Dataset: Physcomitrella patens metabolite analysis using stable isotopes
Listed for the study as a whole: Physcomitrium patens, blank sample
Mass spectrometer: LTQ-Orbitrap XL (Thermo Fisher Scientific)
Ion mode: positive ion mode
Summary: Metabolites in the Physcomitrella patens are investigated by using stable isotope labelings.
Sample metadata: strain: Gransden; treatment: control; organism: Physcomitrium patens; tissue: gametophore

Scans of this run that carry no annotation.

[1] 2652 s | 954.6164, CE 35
              mz    Intensity [%]
         333.098                4
         335.379                8
         337.094                2
         367.279                2
         405.457                2
         427.364                4
         430.450                5
         437.307                6
         461.693                4
         489.385                6
         499.713                2
         521.361               15
         528.863                3
         572.464                3
         613.440              100
         614.580               54
         633.589                2
         659.280               11
         699.365                8
         722.528                6
         724.638                3
         754.258                2
         757.463                3
         812.987                7
         867.767                4
         905.716                4
         912.417                4
         935.256               11
         936.284                9
         936.903               12

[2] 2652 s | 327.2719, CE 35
              mz    Intensity [%]
         129.083                4
         143.185                3
         155.183                3
         213.161                6
         227.073                6
         249.199                9
         281.218                2
         291.314                3
         309.196              100

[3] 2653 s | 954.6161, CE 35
              mz    Intensity [%]
         335.351                5
         503.436                2
         521.452                3
         595.410               14
         613.450              100
         757.256                6

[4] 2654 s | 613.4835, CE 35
              mz    Intensity [%]
         241.238                4
         259.324                3
         317.334                3
         321.300                3
         323.326                3
         327.317                3
         333.341                6
         335.277               12
         337.336                8
         341.225                5
         351.306                4
         353.332                3
         355.311                4
         381.410                3
         383.452                3
         397.339                3
         461.329                3
         475.396                5
         477.437                3
         485.495                3
         489.420                7
         501.361                4
         503.499               17
         515.395                3
         517.418                7
         521.416               35
         525.304                3
         529.436                7
         531.232                3
         539.527               24
         543.405                6
         557.564                6
         559.492                4
         571.448                3
         577.643                7
         595.469              100

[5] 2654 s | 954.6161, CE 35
              mz    Intensity [%]
         335.049                9
         338.342                2
         355.420                2
         393.661                5
         423.111                3
         457.652                3
         459.498                4
         471.456                4
         489.418                9
         503.407                3
         515.412                3
         521.852                5
         539.378                5
         563.475                3
         595.359               13
         596.268                5
         613.513              100
         614.670               28
         674.811                3
         683.690                6
         697.046                6
         699.551                9
         702.347                2
         711.560                4
         716.463                5
         725.964                3
         757.412               10
         769.674                2
         802.276                4
         805.300                2
         824.610                5
         936.750                4
         937.792                6

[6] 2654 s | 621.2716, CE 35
              mz    Intensity [%]
         529.278                2
         533.311                7
         561.268              100
         562.359               10
         589.266               10
         593.299               27
         594.446                3

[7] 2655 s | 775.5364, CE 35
              mz    Intensity [%]
         275.276                2
         278.135                5
         321.181                3
         335.377                4
         347.314                4
         404.703                3
         460.787                3
         479.221                5
         495.498                8
         503.447                5
         509.283                4
         522.413                2
         545.237                2
         577.916                3
         583.396                5
         585.824                3
         604.342                6
         613.633               31
         615.554               10
         616.333               29
         634.214               54
         634.834               10
         656.465                3
         663.296                2
         685.937                2
         688.200                4
         701.300                3
         703.537                4
         711.269                2
         721.496                4
         729.431                2
         734.757                2
         739.459               23
         755.988                3
         756.839               15
         757.457              100

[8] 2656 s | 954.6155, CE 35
              mz    Intensity [%]
         335.257                6
         337.236                2
         503.430                2
         521.539                3
         539.452                2
         595.457               16
         613.429              100
         739.337                2
         757.321                7

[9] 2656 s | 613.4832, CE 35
              mz    Intensity [%]
         261.304                3
         315.357                3
         323.378                3
         333.337                5
         335.242                9
         337.253                9
         351.350                5
         355.399                3
         369.377                5
         379.314                4
         383.375                5
         389.336                3
         397.402                3
         415.430                4
         429.355                3
         435.338                3
         451.349                3
         461.389                4
         475.277                6
         489.368                9
         501.378                3
         503.368               17
         515.486                5
         517.339                5
         521.430               38
         525.344                4
         529.540                6
         531.442                4
         539.489               25
         543.289                8
         557.456                9
         559.453                3
         567.404                4
         571.465                4
         577.429                6
         595.398              100

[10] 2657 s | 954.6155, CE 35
              mz    Intensity [%]
         406.309                4
         489.304                6
         492.386                3
         503.498                7
         517.394                4
         526.634                3
         539.580                3
         556.189                2
         595.597                5
         613.443              100
         614.365               15
         628.548                4
         659.469                7
         721.566                2
         739.427               10
         740.138                4
         754.487                6
         756.641                2
         757.477                5
         793.456                6
         827.654                3
         841.788                3
         875.159                6
         894.985                3
         936.627               11
         937.574                6
         938.632                7

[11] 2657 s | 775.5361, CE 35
              mz    Intensity [%]
         224.954                2
         277.077                4
         278.288                3
         352.201                3
         425.387                5
         461.332                3
         478.878                2
         485.313                5
         490.893                5
         519.349                2
         609.369                4
         613.439               48
         615.320                4
         616.248               46
         634.297               61
         641.652                2
         657.413                3
         663.463                5
         677.396                2
         679.353                3
         703.648                4
         708.162                2
         715.283                2
         721.516               10
         727.187                3
         739.443               13
         757.249              100
         758.217                5
         761.461                2

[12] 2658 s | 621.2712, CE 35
              mz    Intensity [%]
         487.255                2
         529.269                2
         533.326                7
         561.291              100
         562.386               10
         589.367                8
         593.290               26
         594.238                3
